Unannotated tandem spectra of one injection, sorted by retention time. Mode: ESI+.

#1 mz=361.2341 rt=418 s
strong (>30%): 361.2342
weak (<5%): 171.1079 359.2278 359.3353

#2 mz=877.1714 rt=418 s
strong (>30%): 413.1039 415.1008 449.0834 451.0785
medium (5-30%): 204.0798 355.1424 391.1176 393.1356 414.1022 416.0941 417.1070 450.0831 452.0819 453.0792 455.0754

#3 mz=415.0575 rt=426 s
strong (>30%): 117.0692 153.0463 256.9891 413.0614 415.0612
medium (5-30%): 115.0528 122.9778 124.9726 127.0131 140.0534 145.0672 146.0691 154.0511 155.0416 164.9836 181.0427 183.0376 191.0181 192.0229 193.0150 201.0063 254.9933 255.9945 257.9919 258.9852 290.1677 322.1262 412.0685

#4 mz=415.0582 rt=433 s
strong (>30%): 256.9897 413.0606
medium (5-30%): 117.0681 118.0738 122.9789 124.9731 129.0287 140.0506 145.0659 150.9874 153.0452 154.0479 155.0440 156.0402 181.0421 183.0398 190.0220 191.0196 192.0253 193.0172 254.9910 255.9953 257.9933 258.9854 259.9940 412.0668 413.1076 415.0584

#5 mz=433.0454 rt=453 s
strong (>30%): 285.1028 395.0728 396.0804 397.0632 431.0467 433.0440
medium (5-30%): 100.1182 140.0504 253.0847 263.1152 288.1014 335.1247 369.1339 397.1064 398.0742 399.0665
weak (<5%): 124.0771 286.0986 374.2552

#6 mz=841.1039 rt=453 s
strong (>30%): 395.0729 431.0489 433.0453
medium (5-30%): 285.1024 396.0715 397.0690 398.0726 432.0519 434.0473 435.0423 436.0453
weak (<5%): 263.1198 286.1043 399.0647

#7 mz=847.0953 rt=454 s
strong (>30%): 397.0680 433.0445 434.0480 435.0418
medium (5-30%): 263.1199 285.1039 395.0715 396.0767 398.0766 399.0681 431.0470 432.0469 436.0453 437.0370
weak (<5%): 309.0089 400.0651 401.0632 440.1864 503.6836

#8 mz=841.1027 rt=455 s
strong (>30%): 395.0705 397.0708 431.0489 433.0467
medium (5-30%): 263.1209 285.1029 396.0765 432.0524 434.0498 435.0427
weak (<5%): 359.1425 399.0641

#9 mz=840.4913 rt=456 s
strong (>30%): 395.0714 431.0482 433.0448 840.4941
medium (5-30%): 130.0866 156.1041 157.1015 182.1193 213.1600 243.1662 263.1177 285.1019 331.1510 355.2564 367.2269 397.0700 397.3041 398.3041 399.0683 432.0497 434.0535 435.0437 444.1964 445.1978 446.1875 482.3610 514.2685 571.2915

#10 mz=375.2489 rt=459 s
strong (>30%): 375.2491
medium (5-30%): 219.0919 238.7980 315.1957
weak (<5%): 149.0177 279.1916 342.2221

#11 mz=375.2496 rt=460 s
strong (>30%): 375.2495
medium (5-30%): 161.0670 373.2126
weak (<5%): 331.2089 372.2270

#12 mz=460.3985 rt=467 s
strong (>30%): 134.0959 179.0031 219.0958 242.9755
medium (5-30%): 135.0994 136.0511 143.0258 144.0344 171.0179 180.0058 180.9995 188.0509 206.9976 208.9953 220.0968 221.0961 243.9781 244.9703 315.1849 337.1614 377.1897 441.3168 442.3255 460.4015
weak (<5%): 173.0145 177.1097 245.0156 445.9047

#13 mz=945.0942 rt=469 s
strong (>30%): 447.0680 448.0696 449.0637 483.0436 485.0391 486.0413 487.0384
medium (5-30%): 208.9946 219.0931 241.0714 353.1279 391.1132 450.0641 451.0605 484.0461 488.0359

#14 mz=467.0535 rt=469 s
strong (>30%): 134.0957 145.0219 180.9985 208.9943 219.0952 220.0976 246.9662 464.3057 465.0562
medium (5-30%): 135.0972 143.0251 144.0302 146.0290 150.9713 182.0041 182.9954 188.0574 206.9939 208.0626 210.9930 221.0922 244.9699 245.9733 247.9708 248.9660 463.3074 464.0582 465.3115

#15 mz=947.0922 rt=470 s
strong (>30%): 447.0678 449.0649 483.0435 485.0408 487.0379
medium (5-30%): 134.0993 206.9953 208.9945 238.0427 389.1081 448.0699 450.0673 451.0583 452.0579 484.0426 486.0424 488.0372 489.0367
weak (<5%): 425.0784 427.0760 943.9548

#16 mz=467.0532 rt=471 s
strong (>30%): 134.0963 180.9993 219.0940 244.9692 246.9692
medium (5-30%): 135.0992 143.0261 144.0325 145.0217 171.0173 173.0186 179.0008 180.0116 182.0032 182.9983 184.0041 188.0516 208.9938 210.9933 220.0968 221.0923 245.9721 247.9711 463.2933 464.3040 465.0558 465.3060
weak (<5%): 464.0639

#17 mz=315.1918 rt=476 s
strong (>30%): 315.1924
medium (5-30%): 201.0711 313.1269
weak (<5%): 295.2005

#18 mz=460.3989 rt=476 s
strong (>30%): 441.3228 460.3973
medium (5-30%): 101.0636 143.0213 179.0034 183.0988 206.9966 208.9972 209.1178 219.0931 236.1521 244.9675 301.1789 315.1793 316.1848 323.2248 458.3467

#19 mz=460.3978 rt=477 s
strong (>30%): 219.0937 244.9753 460.4018
medium (5-30%): 228.1598 242.9767 315.1902 329.1821 441.3146 453.2592 458.3484 458.8229

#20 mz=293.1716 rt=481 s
strong (>30%): 293.1725
medium (5-30%): 141.9954 181.0454 269.1812
weak (<5%): 197.0760 291.1602 291.2209

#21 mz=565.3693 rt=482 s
strong (>30%): 293.1733 294.1720
medium (5-30%): 238.2271 295.1765 361.2444 449.4987 451.2054 465.2273 494.2634 503.0281 508.7807 524.8170 565.3687

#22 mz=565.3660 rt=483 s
strong (>30%): 293.1730
medium (5-30%): 294.0974 294.1754 295.1869 297.2379 347.1303 429.2671 562.3632 565.3711
weak (<5%): 297.1668 494.2662

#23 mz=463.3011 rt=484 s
strong (>30%): 463.3034
medium (5-30%): 111.0367 125.0594 143.0234 178.9981 199.0627 199.0943 223.1980 225.1655 303.1738 339.1524 460.3989
weak (<5%): 134.0986

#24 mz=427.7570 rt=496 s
strong (>30%): 427.7572
medium (5-30%): 100.1131 102.0560 121.0670 127.0223 130.0839 137.1312 182.0647 183.0690 191.0235 257.1828 264.2744 278.1116 284.2229 299.6798 310.1711 311.3070 331.1447 334.1674 359.1489 369.2813 371.2335 371.7321 385.7423 411.3202 425.1514 425.2197 426.1497

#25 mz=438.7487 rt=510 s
strong (>30%): 433.3039 438.7479
medium (5-30%): 109.1056 121.0641 128.1053 152.0670 154.0699 156.0989 161.1275 220.0823 257.1870 276.1048 279.1677 280.1649 284.2245 306.2076 307.2034 313.2289 331.1500 353.1259 355.1237 363.1933 394.1834 396.2116 399.1266 411.3178 434.3149 435.3048

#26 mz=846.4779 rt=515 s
strong (>30%): 846.4791
medium (5-30%): 563.2681 564.2673 692.3439 693.3358
weak (<5%): 267.1711 329.1359 369.1989 414.1805 454.1857 507.2448 582.2904 694.3691 779.3497 807.9936

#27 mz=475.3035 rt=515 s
strong (>30%): 315.1968 347.2224 348.2256
medium (5-30%): 95.0886 105.0722 119.0795 123.0800 125.0606 133.0996 137.1351 139.0713 147.1166 155.0664 161.1295 175.1408 176.1187 193.1259 207.0993 221.1199 223.1320 235.1342 279.1632 286.8876 316.1842 348.2800 405.1532 415.8068 428.0622

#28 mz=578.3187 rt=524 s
strong (>30%): 421.2385 494.2669 495.2625 507.2721 553.2836 578.3203
medium (5-30%): 302.2095 302.2779 308.9470 407.2302 408.2222 410.2172 427.7538 435.2502 436.2821 476.2600 479.2430 493.2694 524.2551 537.2453 552.2676 554.2892 563.2960 576.3531

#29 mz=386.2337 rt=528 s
strong (>30%): 386.2364
medium (5-30%): 114.0022 115.0079 121.0999 125.9994 128.0171 134.0951 140.0140 141.9750 148.1121 149.1407 152.0120 156.0100 160.0078 162.0028 168.0137 188.0490 192.0554 219.0999 220.0748 221.0847 258.1501 273.0357 318.1852 336.1932 338.1869 350.2265 368.2316

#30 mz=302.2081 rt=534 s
strong (>30%): 302.2099
medium (5-30%): 95.8834 123.1154 134.1049 147.1202 181.1251 190.0859 195.1409 207.1344 237.2182 267.2041 285.2158
weak (<5%): 119.0816 133.1029 145.1014 175.1078 175.1478 233.1626 268.2082

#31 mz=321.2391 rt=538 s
strong (>30%): 321.2406
medium (5-30%): 117.0683 140.1411 175.1145 303.1359 319.2216
weak (<5%): 275.2044

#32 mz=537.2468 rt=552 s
strong (>30%): 537.2482
medium (5-30%): 227.0917 236.0894 252.1355 258.1375 409.2393 422.2007 435.1642 435.2202 436.2318 437.2386 449.1952 450.1977 466.2719 481.2517 493.2262 509.2462 510.2577 535.2355 535.3139

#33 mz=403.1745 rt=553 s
strong (>30%): 134.0955 188.0530 219.0950
medium (5-30%): 135.1011 166.0951 171.1197 189.0536 190.0479 197.0379 197.1360 199.1498 220.0943 221.0864 253.1546 400.6779 401.1698
weak (<5%): 131.0847 155.0437 160.0719 181.0951 188.1335 237.1265 258.1567 307.1555 311.1878

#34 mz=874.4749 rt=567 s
strong (>30%): 745.3956 874.4734
medium (5-30%): 105.0695 121.0632 177.1626 182.1161 184.0762 213.1666 222.1242 313.2725 349.2006 364.2250 405.1849 482.1677 511.2686 555.2834 564.2905 591.2502 592.2617 593.2644 636.2862 683.4370 684.4321 690.3734 720.3502 721.3284 746.3978 872.8876

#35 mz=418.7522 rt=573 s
strong (>30%): 100.1113 130.0874 153.0542 154.0569 188.0535 209.1111 227.1264 271.2340 292.1338 399.2823 412.2169 418.7538

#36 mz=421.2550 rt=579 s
strong (>30%): 421.2556
medium (5-30%): 153.0537
weak (<5%): 125.0583 171.0672 171.1383 201.1334 209.0672 238.0891 299.1989 309.1255 337.2197 338.2211 361.2385 363.1691 419.1407

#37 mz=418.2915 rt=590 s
strong (>30%): 134.0957 153.0567 171.0647 241.2664 288.1217 339.2568 418.2942
medium (5-30%): 169.0922 189.0630 227.1282 252.1413 306.1678 309.1215 321.2427 335.2159 416.2720

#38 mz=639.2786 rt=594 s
strong (>30%): 521.2542 538.2507 639.2811
medium (5-30%): 311.2917 422.2467 449.2670 451.2086 452.2163 465.2296 466.2367 492.2163 493.2541 494.2685 495.2615 503.2423 504.2433 509.2175 510.2476 522.2486 524.2269 537.2493 539.2635 547.2313 548.2383 550.2554 565.2444 566.2454 637.2952

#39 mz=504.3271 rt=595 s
strong (>30%): 504.3304
medium (5-30%): 163.1111 163.1412 190.1173 197.0895 208.1315 272.1359 318.1233 332.1881 390.2032 444.3143 502.3123 502.4179
weak (<5%): 111.0499 263.1255 388.2265 392.2086

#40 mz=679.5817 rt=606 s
strong (>30%): 351.2866 352.2916
medium (5-30%): 219.0956 313.1649 351.2034 375.2732 425.3096 443.1405 571.7668 642.4743 663.4370 676.4020 677.3704
weak (<5%): 353.2604 354.2496 604.4870 641.4595

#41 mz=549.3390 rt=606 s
strong (>30%): 549.3381
medium (5-30%): 133.0706 134.1027 225.0820 243.1703 258.1494 307.0982 307.2637 325.0937 377.1886 378.2176 419.2067 435.2418 489.3124 533.2742 546.3849 547.3301 547.3781
weak (<5%): 276.1553 331.2154 437.1895 546.2954 547.2377

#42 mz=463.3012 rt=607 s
strong (>30%): 463.3059
medium (5-30%): 105.0688 233.1528 331.2114 421.3081 431.3895 452.2271 460.3560 461.3446

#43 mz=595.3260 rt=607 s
strong (>30%): 595.3246
medium (5-30%): 171.1193 189.0702 207.1175 223.1005 237.1590 254.0796 255.2160 292.1533 301.2070 331.2284 333.2475 337.2162 407.2214 421.2418 477.2313 479.2405 493.2578 494.2642 507.2879 522.2953 523.3076 538.5933 558.2472 575.7976 592.3550 592.4150 593.2748

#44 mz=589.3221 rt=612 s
strong (>30%): 589.3204
medium (5-30%): 80.9919 121.0641 124.9393 159.0792 161.1352 217.1212 251.2560 277.2148 289.1453 291.1135 331.2144 332.1800 370.6715 442.7687 477.1900 477.2614 477.3237 478.1844 483.2316 484.2211 503.2149 504.2122 551.4274 569.3083 586.3856 587.2343 587.4013

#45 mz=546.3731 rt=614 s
strong (>30%): 225.0771 226.0766 307.0960 355.2087 377.1863 433.2297 434.2420 437.2210 476.2275 489.3141 546.3796
medium (5-30%): 147.0786 159.9610 207.0595 247.2048 267.1520 288.0338 339.2603 436.2561 459.2445 503.2476

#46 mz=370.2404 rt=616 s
strong (>30%): 352.2295 370.2416
medium (5-30%): 95.0846 111.9844 124.0241 126.0357 128.0135 137.9993 139.0425 140.0528 152.0490 156.0129 164.0514 170.0255 172.0212 178.0704 236.2348 292.2072 293.2144 308.2394 320.2046 322.2012 340.2076 353.2325 354.2325
weak (<5%): 87.0099 208.1172 310.2338

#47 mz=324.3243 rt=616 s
strong (>30%): 324.3260
medium (5-30%): 109.1030 139.1111 221.1112 223.0991 265.2467 283.2675
weak (<5%): 184.1644

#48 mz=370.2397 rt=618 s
strong (>30%): 308.2392 352.2295 370.2402
medium (5-30%): 123.1164 126.0368 137.0287 138.0023 138.0378 139.0449 152.0195 152.0539 156.0120 170.0262 178.0677 179.0738 194.0640 218.0979 236.2372 254.2455 292.2112 309.2392 320.2036 321.2064 322.2103 340.2067 353.2308 353.2843 354.2285

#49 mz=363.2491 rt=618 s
strong (>30%): 363.2493
medium (5-30%): 303.2220 361.2729
weak (<5%): 194.0226 361.2343

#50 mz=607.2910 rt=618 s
strong (>30%): 533.2524 607.2905
medium (5-30%): 202.1328 233.1948 308.1402 327.2227 339.2152 352.9606 419.2908 435.2237 446.2043 447.2131 460.2211 461.2309 463.2033 477.2385 506.2262 520.2448 534.2579 535.2744 536.2703 550.2537 551.2575 570.7250 595.0099 602.7631 604.3942
weak (<5%): 578.2440

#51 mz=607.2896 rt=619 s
strong (>30%): 533.2531 607.2894
medium (5-30%): 134.0943 188.0528 216.1394 419.2760 460.2308 462.2315 533.3254 534.2530 535.2703 536.2676 550.2523 579.2587 604.3877
weak (<5%): 223.1448 278.1395 431.1824 435.2665 448.2233 461.2335 463.2323 477.2240 487.2734 499.2386 525.4867 561.2450 578.2614

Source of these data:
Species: Cyanobacteria
Acquired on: maXis
Preparation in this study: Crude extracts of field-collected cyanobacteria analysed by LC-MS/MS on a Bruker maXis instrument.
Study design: A crude extract library of field-collected marine cyanobacteria from Panama and the Red Sea, profiled by LC-MS/MS for natural product discovery. Each run is a different field collection, with no designed comparison between groups.
Method: maXis LC-MS/MS
Material: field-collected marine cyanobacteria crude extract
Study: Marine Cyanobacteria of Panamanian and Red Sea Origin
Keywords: cyanobacteria
